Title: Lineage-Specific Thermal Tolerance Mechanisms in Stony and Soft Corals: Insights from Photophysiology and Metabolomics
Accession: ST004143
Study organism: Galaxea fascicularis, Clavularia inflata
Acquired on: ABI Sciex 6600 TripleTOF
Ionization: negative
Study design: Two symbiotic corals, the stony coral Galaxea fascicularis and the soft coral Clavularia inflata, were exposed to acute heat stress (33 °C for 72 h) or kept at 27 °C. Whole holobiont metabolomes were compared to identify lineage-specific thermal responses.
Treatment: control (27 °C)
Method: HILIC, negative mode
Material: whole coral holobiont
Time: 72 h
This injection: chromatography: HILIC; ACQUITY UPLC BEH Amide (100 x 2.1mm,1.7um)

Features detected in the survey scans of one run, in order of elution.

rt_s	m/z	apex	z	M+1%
414	740.667	4.3e3	-	-
414	294.848	3.7e3	-	-
414	363.114	2.4e3	-	-
414	1002.539	2.0e3	-	-
414	298.858	3.2e4	-	-
414	260.872	3.1e4	-	-
414	478.790	2.9e4	-	-
414	342.865	1.6e4	1	7
414	420.842	1.3e4	-	-
414	500.769	1.0e4	-	-
414	158.925	7.2e3	-	-
414	522.747	5.6e3	-	-
414	276.841	4.7e3	-	-
414	320.881	4.5e3	1	11
414	78.959	4.1e3	-	-
414	238.138	4.0e3	-	-
414	278.871	3.7e3	-	-
414	300.854	2.8e3	-	-
414	341.868	2.8e3	-	-
414	220.881	2.6e3	-	-
414	544.726	1.9e3	-	-
416	274.104	1.9e4	1	11
416	282.855	2.3e3	-	-
416	256.093	1.9e3	-	-
416	272.883	5.9e3	1	24
418	333.058	1.0e4	1	7
419	415.144	1.9e4	1	16
419	478.139	1.6e4	1	18
419	475.165	4.9e3	1	13
419	445.129	2.6e3	1	11
419	558.322	5.0e3	1	29
419	473.172	4.1e3	-	-
422	607.180	2.0e3	1	19
424	629.263	2.0e3	1	23
427	615.247	2.6e3	1	26
428	566.156	4.0e4	1	22
428	503.160	2.9e4	1	22
428	563.181	1.4e4	1	22
428	539.137	3.3e3	1	17
428	769.319	2.8e3	-	-
430	300.049	3.2e3	-	-
430	870.507	3.5e3	1	53
432	216.135	2.3e3	-	-
432	601.232	2.2e3	-	-
437	659.251	5.2e3	1	37
440	341.108	2.3e3	-	-
441	566.156	1.8e4	1	18
441	503.160	5.0e3	1	16
443	363.074	7.1e3	1	9
448	699.304	2.2e3	1	37
460	141.016	4.0e3	1	3
468	635.202	1.8e3	1	24
475	537.140	5.6e3	1	24
478	238.891	1.7e4	-	-
478	340.836	8.6e3	-	-
478	174.992	7.1e3	-	-
478	400.848	5.5e3	1	16
478	422.827	2.1e3	-	-
478	201.026	3.5e4	1	21
479	132.982	1.9e3	-	-
480	558.613	2.3e3	-	-
483	577.196	3.1e3	1	20
484	159.014	5.6e3	-	-
486	644.204	4.1e3	1	29
491	797.255	3.4e3	1	29
495	398.824	1.1e4	-	-
497	191.019	3.2e3	-	-
499	632.197	4.9e3	2	54
503	959.309	2.0e3	1	45
504	478.789	2.0e3	-	-
541	78.960	7.4e3	-	-
544	96.970	2.2e3	-	-
552	517.089	2.8e3	-	-
562	439.111	3.4e3	-	-
565	267.146	3.4e3	-	-
572	236.992	3.7e3	-	-
578	176.895	2.5e3	-	-
580	195.905	4.4e3	-	-
580	196.904	2.4e3	1	7
582	337.903	1.4e4	-	-
582	339.903	6.4e3	1	10
582	173.957	3.2e3	-	-
582	174.954	3.2e3	-	-
582	172.958	3.0e4	-	-
583	154.947	3.1e4	-	-
583	136.937	1.0e4	-	-
583	155.947	3.2e3	-	-
583	274.881	2.5e3	1	16
584	232.924	1.9e4	-	-
584	166.983	4.5e3	-	-
584	310.901	4.0e3	-	-
584	313.930	3.8e3	-	-
584	234.921	2.7e3	-	-
584	156.944	2.6e3	-	-
584	292.890	1.2e4	1	19
584	233.924	2.7e3	-	-
585	286.912	3.0e3	-	-
586	208.934	2.9e3	-	-
587	196.994	3.4e3	-	-
587	474.843	2.4e3	-	-
587	194.906	2.6e4	-	-
588	560.874	4.7e3	-	-
591	272.883	9.3e3	-	-
593	396.865	4.7e3	-	-
593	336.898	1.8e4	-	-
593	273.884	2.5e3	-	-
594	335.901	3.8e3	-	-
596	338.897	3.4e3	-	-
597	318.888	2.3e3	-	-
603	316.891	1.8e3	-	-
603	358.880	4.4e3	-	-
603	340.925	2.1e3	-	-
604	259.920	2.4e3	-	-
604	318.888	2.0e3	-	-
608	256.236	1.9e3	-	-
609	134.865	1.9e3	-	-
613	316.888	2.5e3	-	-
616	258.921	1.7e4	-	-
616	339.927	1.6e4	1	21
616	257.925	5.0e3	-	-
616	380.905	4.6e3	-	-
616	440.871	3.7e3	-	-
616	338.932	3.7e3	-	-
616	300.968	3.5e3	1	18
616	357.937	3.4e3	-	-
616	318.889	2.5e3	1	22
616	260.919	2.4e3	-	-
616	330.919	2.2e3	1	24
616	379.908	2.2e3	-	-
616	362.895	2.1e3	1	27
616	312.908	2.1e3	-	-
616	562.870	1.9e3	1	18
616	484.878	1.9e3	-	-
617	249.729	1.4e4	-	-
617	220.148	2.5e3	-	-
618	249.672	3.3e3	-	-
618	421.873	1.9e3	-	-
620	338.930	4.0e3	-	-
622	343.898	3.6e3	-	-
622	280.903	2.6e3	-	-
622	281.248	2.1e3	-	-
622	276.932	2.1e3	-	-
624	256.236	3.3e3	-	-
624	232.924	2.9e3	-	-
624	465.880	1.9e3	-	-
626	259.921	3.6e3	-	-
626	341.926	2.3e3	-	-
626	318.891	2.0e3	1	23
630	249.758	5.2e3	-	-
631	227.201	1.9e3	-	-
632	60.993	1.3e4	-	-
632	198.954	2.2e3	-	-
637	300.969	2.4e3	-	-
643	198.954	1.9e3	-	-
644	249.758	4.4e3	-	-
644	249.727	4.0e3	-	-
644	188.939	2.5e3	-	-
652	249.727	2.4e3	-	-
655	249.759	3.4e3	-	-
655	249.726	2.5e3	-	-
658	96.960	3.3e3	-	-
659	316.890	4.9e3	-	-
659	256.236	3.7e3	-	-
663	249.759	3.2e3	-	-
676	96.960	4.4e3	-	-
676	249.726	1.9e3	-	-
678	249.759	4.2e3	-	-
678	239.062	2.0e3	-	-
679	100.927	3.4e3	-	-
682	231.943	3.3e3	-	-
682	223.028	3.2e3	-	-
687	249.759	3.0e3	-	-
687	249.725	1.9e3	-	-
688	180.032	2.1e3	-	-
693	350.125	4.1e3	-	-
693	96.960	3.4e3	-	-
697	249.759	4.7e3	-	-
711	239.061	2.0e3	-	-
714	304.811	1.9e3	-	-
716	96.960	6.2e3	-	-
718	401.898	2.4e3	-	-
